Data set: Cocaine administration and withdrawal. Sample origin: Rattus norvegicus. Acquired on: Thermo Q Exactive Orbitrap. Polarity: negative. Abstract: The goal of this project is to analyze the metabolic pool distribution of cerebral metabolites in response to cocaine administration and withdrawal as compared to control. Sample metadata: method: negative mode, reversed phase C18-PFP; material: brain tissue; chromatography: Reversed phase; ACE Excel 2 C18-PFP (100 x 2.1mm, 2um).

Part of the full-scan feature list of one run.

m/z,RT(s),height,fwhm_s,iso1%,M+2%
986.7,330,1.2e4,5,-,-
884.6,330,1.2e4,2,-,-
321.4,330,1.1e4,2,-,-
457.4,330,1.0e4,3,-,-
776.6,330,9.9e3,3,-,-
447.5,330,1.8e4,8,-,-
837.4,330,1.3e4,5,-,-
383.4,330,1.3e4,10,-,-
926.2,330,1.3e4,4,-,-
964.8,330,1.2e4,3,-,-
399.4,330,1.2e4,4,-,-
858.6,330,1.1e4,4,-,-
712.4,330,7.8e3,3,-,-
228.6,330,7.2e3,2,-,-
824.5,330,5.4e3,5,-,-
314.7,330,2.4e4,2,-,-
339.3,330,2.4e4,2,-,-
972.0,330,1.9e4,2,-,-
910.3,330,1.9e4,7,-,-
980.8,330,1.8e4,2,-,-
798.6,330,7.2e3,5,-,-
515.7,330,6.8e3,2,-,-
702.7,330,6.4e3,2,-,-
215.2,330,5.9e3,2,-,-
714.5,331,2.0e4,6,-,-
508.4,331,1.6e4,2,-,-
956.4,331,1.6e4,4,-,-
932.4,331,1.4e4,2,-,-
340.3,331,1.3e4,2,-,-
985.7,331,1.2e4,3,-,-
962.2,331,1.1e4,12,-,-
971.2,331,9.8e3,3,-,-
705.4,331,8.0e3,5,-,-
467.5,331,7.9e3,4,-,-
745.6,331,7.6e3,5,-,-
387.3,331,7.5e3,4,-,-
511.6,331,6.0e3,2,-,-
904.2,331,3.2e4,6,-,-
913.3,331,1.7e4,4,-,-
793.6,331,1.5e4,3,41,-
576.8,331,1.5e4,2,-,-
237.2,331,1.5e4,2,-,-
354.3,331,1.5e4,2,-,-
926.9,331,1.4e4,3,-,-
686.2,331,1.4e4,2,-,-
391.3,331,1.4e4,6,-,-
955.1,331,1.0e4,5,-,-
485.4,331,9.8e3,1,-,-
987.8,331,8.8e3,5,-,-
503.3,331,8.1e3,3,-,-
843.5,331,6.5e3,5,-,-
624.0,331,6.5e3,3,-,-
787.1,331,6.0e3,4,-,-
682.9,331,5.9e3,4,-,-
505.5,331,5.7e3,2,-,-
827.5,331,5.5e3,4,-,-
789.6,331,2.0e4,3,-,-
980.2,331,1.9e4,5,-,-
353.1,331,1.9e4,2,-,-
717.5,331,1.9e4,5,-,-
372.3,331,1.5e4,2,-,-
404.4,331,1.4e4,4,-,-
919.3,331,1.1e4,4,-,-
185.1,331,9.6e3,5,-,-
994.9,331,8.1e3,3,-,-
396.2,331,7.9e3,2,-,-
693.1,331,6.6e3,2,-,-
962.8,331,6.4e3,3,-,-
374.4,331,5.8e3,5,-,-
382.0,332,1.9e4,3,-,-
651.0,332,1.8e4,3,-,-
978.6,332,1.8e4,5,-,-
869.3,332,1.7e4,3,-,-
981.7,332,1.1e4,5,-,-
674.5,332,1.0e4,4,-,-
929.5,332,9.7e3,2,-,-
693.5,332,9.7e3,3,-,-
976.1,332,8.0e3,3,-,-
677.5,332,6.0e3,4,-,-
261.3,332,5.9e3,2,-,-
839.4,332,5.4e3,3,-,-
871.0,332,2.9e4,4,-,-
898.4,332,2.6e4,2,-,-
958.8,332,2.3e4,5,-,-
616.0,332,2.3e4,2,-,-
651.5,332,1.9e4,2,-,-
938.2,332,1.6e4,4,-,-
894.7,332,1.5e4,4,-,-
604.5,332,1.4e4,2,-,-
952.1,332,1.2e4,2,-,-
960.3,332,1.1e4,2,75,-
892.3,332,9.7e3,7,-,-
798.0,332,8.9e3,3,-,-
586.5,332,7.5e3,3,-,-
386.2,332,5.5e3,4,-,-
601.8,333,2.6e4,2,-,-
933.1,333,1.4e4,3,-,-
727.9,333,1.2e4,4,-,-
882.4,333,1.1e4,5,-,-
940.1,333,1.1e4,2,-,-
